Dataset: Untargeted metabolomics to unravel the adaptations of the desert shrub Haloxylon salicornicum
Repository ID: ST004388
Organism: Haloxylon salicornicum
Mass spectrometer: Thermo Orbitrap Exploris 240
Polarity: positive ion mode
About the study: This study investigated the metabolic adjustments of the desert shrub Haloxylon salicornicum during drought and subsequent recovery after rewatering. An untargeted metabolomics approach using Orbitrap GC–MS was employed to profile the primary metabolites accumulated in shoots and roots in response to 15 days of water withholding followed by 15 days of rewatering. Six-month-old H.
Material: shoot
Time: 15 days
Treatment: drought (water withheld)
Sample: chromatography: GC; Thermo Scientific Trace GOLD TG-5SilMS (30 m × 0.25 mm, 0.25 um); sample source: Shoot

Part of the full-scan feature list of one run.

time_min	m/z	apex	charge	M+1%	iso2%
8.64	73.047	1.6e8	-	-	-
8.65	149.045	5.0e8	-	-	-
8.65	73.047	2.9e8	1	3	3
8.65	147.066	1.4e8	-	-	-
8.65	75.026	9.5e7	1	2	-
8.68	57.070	1.2e8	1	5	-
8.69	174.113	3.4e8	-	-	-
8.70	149.045	2.6e8	-	-	-
8.70	73.047	3.5e8	1	3	3
8.80	75.026	1.2e8	-	-	-
8.80	149.045	5.0e8	-	-	-
8.80	147.066	1.5e8	-	-	-
8.80	73.047	2.6e8	1	3	3
9.01	73.047	1.1e9	1	3	3
9.01	149.045	6.5e8	-	-	-
9.01	292.134	1.5e8	1	24	11
9.01	151.024	1.3e8	-	-	-
9.01	75.026	8.7e7	-	-	-
9.01	189.076	2.4e8	-	-	-
9.01	147.066	1.7e8	-	-	-
9.01	91.057	8.4e7	1	3	4
9.18	73.047	7.6e7	1	3	3
9.22	73.047	1.4e8	1	3	4
9.29	73.047	2.7e8	1	3	4
9.29	149.045	3.1e8	-	-	-
9.29	263.077	2.0e8	1	18	7
9.29	75.026	1.6e8	1	2	4
9.29	245.066	1.3e8	-	-	-
9.29	147.066	7.8e7	-	-	-
9.40	73.047	3.5e8	-	-	-
9.40	149.045	1.3e8	-	-	-
9.40	73.047	3.9e8	1	3	4
9.40	204.124	2.3e8	1	14	6
9.41	218.103	1.1e8	1	15	7
9.49	199.042	5.7e8	1	11	3
9.49	156.024	1.4e8	1	5	4
9.49	75.026	8.3e7	-	-	-
9.49	184.019	1.2e8	1	8	3
9.58	73.047	8.2e7	1	3	4
9.72	73.047	1.0e8	-	-	-
9.74	101.066	9.0e7	1	5	4
9.74	219.111	8.4e7	1	14	6
9.74	218.139	1.0e8	1	16	7
9.74	75.026	7.9e7	-	-	-
9.76	73.047	9.6e8	1	0	4
9.76	45.016	7.6e7	1	1	4
9.76	151.024	1.1e8	-	-	-
9.76	149.045	6.0e8	-	-	-
9.76	147.066	1.7e8	-	-	-
9.76	91.057	7.6e7	1	4	3
9.92	73.047	9.7e7	1	3	3
9.98	43.054	7.5e7	1	4	-
9.99	57.070	1.5e8	1	4	-
9.99	71.086	8.2e7	1	5	-
9.99	43.054	7.6e7	-	-	-
10.08	73.047	1.6e8	1	3	4
10.26	257.066	3.0e8	1	19	6
10.28	73.047	1.7e8	1	4	4
10.28	149.045	1.3e8	-	-	-
10.28	174.113	8.9e7	-	-	-
10.28	248.132	9.5e7	1	21	10
10.66	73.047	8.7e7	1	0	4
10.75	73.047	8.8e7	-	-	-
10.76	73.047	1.1e8	1	0	3
10.82	73.047	3.0e8	1	0	3
10.82	149.045	2.2e8	-	-	-
10.94	73.047	7.9e7	1	3	3
11.04	45.016	1.2e8	1	1	-
11.04	59.031	8.1e7	-	-	-
11.07	59.031	1.0e8	-	-	-
11.07	189.112	1.6e8	-	-	-
11.08	45.016	1.8e8	-	-	-
11.08	75.026	1.7e8	-	-	-
11.08	151.041	9.3e7	-	-	-
11.08	74.046	9.4e7	-	-	-
11.08	150.044	1.2e8	-	-	-
11.08	59.031	1.1e8	1	3	4
11.08	61.010	8.1e7	-	-	-
11.08	133.013	9.0e7	-	-	-
11.08	263.076	7.8e7	-	-	-
11.08	147.066	3.8e8	-	-	-
11.09	59.031	1.1e8	1	2	4
11.09	149.045	1.4e9	-	-	-
11.09	45.016	2.0e8	-	-	-
11.09	191.092	1.3e8	-	-	-
11.09	73.047	1.9e9	-	-	-
11.09	151.024	2.6e8	-	-	-
11.09	167.055	1.3e8	-	-	-
11.09	61.011	8.1e7	-	-	-
11.09	91.057	1.0e8	1	4	-
11.09	45.016	1.8e8	-	-	-
11.10	59.031	8.6e7	-	-	-
11.20	73.047	1.3e8	1	3	4
11.24	57.070	1.5e8	1	4	-
11.24	71.085	8.4e7	-	-	-
11.24	43.054	7.5e7	1	4	-
11.26	57.070	8.7e7	-	-	-
11.27	75.026	8.2e7	1	2	-
11.30	73.047	3.2e8	1	0	-
11.30	149.045	1.7e8	-	-	-
11.30	217.107	7.6e7	1	15	7
11.34	149.045	9.8e7	-	-	-
11.44	232.118	1.2e8	1	17	-
11.44	45.016	9.1e7	-	-	-
11.45	73.047	1.2e9	1	3	3
11.45	149.045	4.1e8	-	-	-
11.45	75.026	1.3e8	-	-	-
11.45	147.065	1.2e8	-	-	-
11.45	230.103	9.7e7	1	15	6
11.45	156.084	1.2e9	1	6	3
11.54	174.095	1.9e8	1	7	-
11.55	73.047	1.0e9	-	-	-
11.55	59.031	1.8e8	-	-	-
11.56	149.045	6.8e8	-	-	-
11.56	73.047	1.1e9	1	3	3
11.56	75.026	2.6e8	-	-	-
11.56	147.065	1.9e8	-	-	-
11.56	175.113	1.1e8	-	-	-
11.56	100.058	1.1e8	1	4	-
11.56	216.087	9.4e7	-	-	-
11.56	174.113	1.1e9	-	-	-
11.56	59.031	1.9e8	-	-	-
11.56	304.158	2.8e8	1	27	-
11.56	45.016	1.0e8	-	-	-
11.56	142.068	7.4e7	-	-	-
11.59	314.117	7.5e7	1	25	12
11.71	73.047	3.3e8	1	3	3
11.71	149.045	1.7e8	-	-	-
11.78	73.047	7.9e7	-	-	-
11.84	149.045	3.2e8	-	-	-
11.85	73.047	2.9e8	1	3	4
11.85	147.065	8.0e7	-	-	-
11.91	91.057	8.6e7	-	-	-
11.91	73.047	1.0e9	1	3	3
11.91	149.045	6.7e8	-	-	-
11.91	292.134	2.0e8	1	24	11
11.91	117.037	1.1e8	1	5	-
11.91	217.107	7.5e7	1	14	6
11.91	147.065	1.8e8	-	-	-
12.09	129.073	9.7e7	1	5	4
12.10	73.047	3.7e8	1	3	3
12.10	149.045	2.4e8	-	-	-
12.11	174.094	2.6e8	1	7	3
12.15	142.105	1.5e8	1	6	3
12.17	45.016	1.0e8	1	1	-
12.17	149.045	8.4e8	-	-	-
12.17	147.066	2.4e8	-	-	-
12.17	91.057	1.2e8	1	3	4
12.18	73.047	1.4e9	1	3	-
12.18	150.044	7.5e7	1	7	-
12.18	292.134	2.2e8	1	25	-
12.18	189.076	1.1e8	-	-	-
12.18	167.055	7.6e7	-	-	-
12.37	73.047	1.9e8	1	3	-
12.43	71.085	9.3e7	1	6	-
12.43	57.070	1.6e8	1	4	-
12.43	43.054	7.9e7	1	4	-
12.56	70.065	1.1e8	1	5	-
12.56	73.047	3.9e8	1	3	3
12.56	142.105	2.8e8	1	5	3
12.56	149.045	9.0e7	-	-	-
12.61	73.047	2.7e8	1	0	4
12.61	128.089	1.2e8	1	5	4
12.61	149.045	1.1e8	-	-	-
12.61	246.134	1.7e8	1	18	6
12.67	73.047	3.4e8	1	0	4
12.67	192.120	1.3e8	1	12	3
12.67	218.102	1.4e8	1	15	6
12.70	73.047	2.9e8	-	-	-
12.70	149.045	1.3e8	-	-	-
12.80	45.016	1.4e8	1	1	4
12.80	74.046	8.0e7	1	5	-
12.80	45.016	1.3e8	1	2	-
12.80	293.136	7.6e7	-	-	-
12.82	189.076	1.9e8	-	-	-
12.82	45.016	1.4e8	-	-	-
12.82	305.106	8.8e7	-	-	-
12.82	73.047	1.7e9	1	3	3
12.82	149.045	8.6e8	-	-	-
12.82	292.134	3.1e8	-	-	-
12.82	147.066	2.4e8	-	-	-
12.82	91.057	1.3e8	-	-	-
12.82	151.024	8.0e7	-	-	-
12.91	73.047	2.4e8	1	0	4
12.98	204.100	8.1e7	1	13	7
12.99	217.071	5.6e8	1	14	6
12.99	189.076	1.0e8	1	11	7
12.99	151.024	8.7e7	-	-	-
12.99	73.047	1.1e9	-	-	-
12.99	149.045	8.0e8	-	-	-
12.99	147.066	2.1e8	-	-	-
12.99	45.016	1.0e8	-	-	-
12.99	332.117	8.3e7	1	25	12
12.99	75.026	1.2e8	-	-	-
13.01	73.047	9.0e8	-	-	-
13.02	217.108	1.9e8	1	14	7
13.09	103.057	1.0e8	1	4	-
13.09	217.108	3.3e8	1	15	-
13.09	147.066	8.3e7	-	-	-
13.10	73.047	1.3e9	1	3	3
13.10	129.037	1.1e8	-	-	-
13.10	91.057	8.1e7	-	-	-
13.10	149.045	3.2e8	-	-	-
13.18	73.047	4.8e8	1	0	4
13.18	129.073	1.1e8	1	5	9
13.18	149.045	1.9e8	-	-	-
13.18	75.026	1.1e8	1	2	3
13.21	73.047	1.6e8	-	-	-
13.27	73.047	1.1e9	1	3	3
13.27	149.045	2.8e8	-	-	-
13.27	103.057	8.5e7	-	-	-
13.27	217.108	2.7e8	1	15	-
13.27	129.037	8.6e7	1	4	15
13.38	73.047	2.8e8	-	-	-
13.38	73.047	2.9e8	-	-	-
13.38	267.123	2.4e8	1	22	7
13.44	292.152	1.3e8	-	-	-
13.45	188.092	8.6e7	1	13	-
13.46	73.047	1.3e9	-	-	-
13.46	291.150	5.1e8	-	-	-
13.46	149.045	4.1e8	-	-	-
13.46	218.103	3.9e8	-	-	-
13.46	204.124	1.4e8	-	-	-
13.46	75.026	1.3e8	1	3	-
13.46	100.058	1.2e8	1	4	-
13.46	45.016	1.2e8	-	-	-
13.46	147.066	1.0e8	1	4	-
13.46	203.080	8.4e7	-	-	-
13.46	219.110	8.1e7	-	-	-
13.48	217.108	8.7e7	1	11	6
13.55	57.070	1.2e8	-	-	-
13.55	43.054	7.6e7	-	-	-
13.56	57.070	1.7e8	1	4	-
13.56	71.086	9.8e7	1	6	-
13.56	43.054	8.2e7	1	4	-
13.61	73.047	2.5e8	-	-	-
13.69	117.073	8.5e7	1	5	3
13.70	73.047	4.1e8	1	3	4
13.78	73.047	4.0e8	-	-	-
13.78	149.045	1.5e8	-	-	-
13.84	73.047	2.3e8	-	-	-
13.88	73.047	9.0e7	-	-	-
13.90	73.047	1.3e8	-	-	-
13.90	73.047	1.5e8	-	-	-
13.92	174.113	1.2e8	-	-	-
13.94	73.047	4.8e8	1	3	4
13.94	149.045	4.0e8	-	-	-
13.95	217.071	9.7e7	1	15	6
13.95	147.066	1.1e8	-	-	-
14.03	73.047	8.5e7	-	-	-
14.08	91.057	7.9e7	1	3	-
14.08	73.047	1.1e9	1	3	4
14.08	217.108	1.9e8	1	15	-
14.08	292.134	1.7e8	1	25	11
14.08	147.066	1.1e8	-	-	-
14.08	149.045	4.0e8	-	-	-
14.08	333.137	1.8e8	1	27	12
14.08	129.037	9.9e7	1	2	17
14.19	149.045	3.2e8	-	-	-
14.19	73.047	8.6e8	1	3	3
14.19	292.134	1.6e8	1	24	11
14.19	217.108	1.2e8	1	15	7
14.19	147.066	8.6e7	-	-	-
14.24	217.071	7.3e8	1	14	7
14.24	147.066	1.2e8	-	-	-
14.24	149.045	4.8e8	-	-	-
14.24	45.016	1.2e8	-	-	-
14.24	217.107	1.0e8	-	-	-
14.24	151.024	7.4e7	-	-	-
14.26	45.016	1.2e8	-	-	-
14.27	218.103	2.8e8	-	-	-
14.27	45.016	1.3e8	1	1	-
14.27	291.150	3.9e8	1	25	10
14.27	331.133	1.2e8	1	27	13
14.27	100.058	9.3e7	-	-	-
14.27	204.124	2.3e8	1	14	-
14.27	116.053	8.8e7	1	5	-
14.27	188.092	8.5e7	1	11	7
14.28	73.047	1.4e9	-	-	-
14.33	91.057	9.1e7	-	-	-
14.34	73.047	1.5e9	1	3	4
14.34	75.026	3.1e8	-	-	-
14.34	116.053	8.3e7	1	3	4
14.34	156.084	1.3e9	1	6	4
14.34	155.100	2.5e8	1	7	-
14.34	139.069	1.5e8	-	-	-
14.34	45.016	1.2e8	-	-	-
14.34	128.089	7.8e7	1	5	4
14.34	74.046	7.6e7	1	5	-
14.34	147.066	1.1e8	-	-	-
14.34	149.045	4.4e8	-	-	-
14.63	73.047	2.7e8	1	3	3
14.63	149.045	8.9e7	-	-	-
14.63	57.070	1.7e8	1	5	-
14.63	71.086	1.0e8	1	5	1
14.63	43.054	8.4e7	1	3	-
14.64	57.070	1.3e8	-	-	-
14.76	142.105	9.3e7	1	7	4
14.76	45.016	8.3e7	-	-	-
14.79	45.016	1.1e8	-	-	-
14.79	257.066	2.0e8	1	18	7
14.79	147.066	2.0e8	-	-	-
14.79	211.042	1.3e8	1	11	-
14.79	167.056	7.8e7	-	-	-
14.79	149.045	7.9e8	-	-	-
14.79	273.097	7.3e8	1	19	7
14.79	183.047	3.3e8	1	9	3
14.79	75.026	1.7e8	1	2	4
14.80	347.116	2.2e8	1	28	12
14.80	151.024	8.3e7	-	-	-
14.80	45.016	1.3e8	1	2	4
14.80	375.111	1.1e8	-	-	-
14.81	73.047	1.2e9	-	-	-
14.81	45.016	1.1e8	-	-	-
14.81	116.089	2.9e8	1	4	3
14.85	157.116	1.0e8	1	6	3
15.27	264.110	3.2e8	1	20	7
15.31	75.026	7.9e7	-	-	-
15.31	103.057	1.6e8	-	-	-
15.33	75.026	7.8e7	-	-	-
15.34	59.031	9.5e7	-	-	-
15.34	75.026	8.6e7	-	-	-
15.34	45.016	1.4e8	-	-	-
15.34	277.147	7.5e7	-	-	-
15.35	73.047	2.6e9	-	-	-
15.36	89.042	9.4e7	-	-	-
15.36	218.109	1.5e8	-	-	-
15.36	75.026	8.9e7	-	-	-
15.36	45.016	1.8e8	1	2	-
15.36	75.026	8.5e7	-	-	-
15.37	217.108	9.7e8	-	-	-
15.37	74.046	1.5e8	-	-	-
15.37	91.057	1.8e8	-	-	-
15.37	75.044	1.0e8	-	-	-
15.37	189.076	1.2e8	1	12	-
15.37	73.047	2.8e9	1	3	-
15.38	129.037	4.2e8	1	4	-
15.38	45.016	1.9e8	-	-	-
15.38	59.031	1.1e8	-	-	-
15.38	89.042	1.0e8	-	-	-
15.40	75.026	7.5e7	-	-	-
15.40	116.029	9.5e7	1	4	4
15.40	247.118	9.1e7	-	-	-
15.40	157.068	1.1e8	-	-	-
15.40	131.052	7.8e7	-	-	-
15.40	275.113	2.0e8	1	19	7
15.40	292.134	1.0e8	1	25	13
15.42	75.026	8.4e7	-	-	-
15.43	103.057	1.4e8	1	4	4
15.45	45.016	1.5e8	-	-	-
15.45	75.026	8.1e7	-	-	-
15.46	217.108	8.9e8	-	-	-
15.46	218.109	1.4e8	-	-	-
15.46	75.026	8.8e7	-	-	-
15.46	189.076	9.8e7	-	-	-
15.47	45.016	1.9e8	1	2	-
15.47	75.044	9.0e7	-	-	-
15.47	129.037	4.0e8	1	4	-
15.47	75.026	9.2e7	-	-	-
15.47	59.031	1.1e8	1	2	-
15.47	89.042	9.7e7	-	-	-
15.47	75.026	9.2e7	-	-	-
15.49	331.157	1.6e8	1	28	12
15.49	75.026	1.2e8	1	2	-
15.55	204.100	8.5e7	-	-	-
15.58	89.042	9.7e7	-	-	-
15.58	160.079	1.6e8	1	5	4
15.58	319.158	2.3e8	1	28	12
15.58	205.108	7.8e7	1	15	-
15.61	45.016	1.6e8	-	-	-
15.61	75.026	7.4e7	-	-	-
15.63	59.031	1.1e8	-	-	-
15.63	75.026	8.3e7	-	-	-
15.64	151.042	7.5e7	1	5	-
15.64	75.026	8.3e7	-	-	-
15.64	75.044	8.4e7	-	-	-
15.65	74.046	1.3e8	-	-	-
15.65	45.016	2.2e8	-	-	-
15.65	59.031	1.3e8	-	-	-
15.65	61.011	7.7e7	-	-	-
15.65	157.068	2.7e8	-	-	-
15.65	75.026	8.7e7	-	-	-
15.65	73.047	2.6e9	1	3	3
15.65	129.073	4.2e8	-	-	-
15.65	149.045	1.2e9	-	-	-
15.65	147.066	3.1e8	-	-	-
15.65	91.057	1.6e8	1	4	-
15.65	150.045	9.8e7	-	-	-
15.66	117.037	2.0e8	-	-	-
15.66	89.042	1.4e8	-	-	-
15.66	129.037	1.1e8	1	5	-
15.66	167.056	1.0e8	-	-	-
15.66	105.073	7.9e7	-	-	-
15.68	71.086	8.1e7	-	-	-
15.68	57.070	1.4e8	1	4	-
15.76	174.113	2.9e8	-	-	-
15.77	59.031	7.5e7	-	-	-
15.77	59.031	8.3e7	-	-	-
15.77	75.026	8.1e7	-	-	-
15.78	319.158	2.1e8	1	28	13
